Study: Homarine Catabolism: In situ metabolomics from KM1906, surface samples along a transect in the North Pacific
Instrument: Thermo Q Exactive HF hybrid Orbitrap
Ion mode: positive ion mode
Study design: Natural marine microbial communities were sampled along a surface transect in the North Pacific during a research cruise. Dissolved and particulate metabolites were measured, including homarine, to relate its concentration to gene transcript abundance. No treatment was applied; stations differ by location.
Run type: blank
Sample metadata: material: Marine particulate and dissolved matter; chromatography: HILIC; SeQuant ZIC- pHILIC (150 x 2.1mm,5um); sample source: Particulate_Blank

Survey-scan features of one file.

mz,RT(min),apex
431.033,11.27,3.0e4
115.059,11.27,2.3e4
142.080,11.28,5.1e4
259.951,11.28,2.9e4
310.045,11.28,2.7e4
124.004,11.30,5.1e4
141.005,11.31,3.3e4
115.087,11.31,2.3e4
354.060,11.33,1.0e5
227.241,11.33,3.7e4
340.348,11.33,3.0e4
198.149,11.33,2.9e4
250.051,11.33,2.3e4
352.059,11.34,2.9e4
171.084,11.34,2.8e4
375.038,11.36,3.9e4
288.290,11.36,3.5e4
562.022,11.36,3.3e4
87.056,11.36,2.5e4
187.126,11.36,2.3e4
179.054,11.36,2.3e4
416.052,11.37,1.0e5
323.057,11.37,3.5e4
355.368,11.37,2.9e4
198.185,11.37,2.7e4
141.014,11.37,2.6e4
425.267,11.37,2.6e4
329.280,11.37,2.5e4
117.066,11.39,3.0e4
273.127,11.39,2.7e4
230.175,11.39,2.3e4
89.080,11.40,2.6e4
141.005,11.42,3.6e4
253.965,11.42,2.4e4
135.102,11.43,3.2e4
180.073,11.43,2.8e4
159.065,11.43,2.5e4
234.185,11.45,3.0e4
173.081,11.45,2.7e4
146.093,11.47,5.5e4
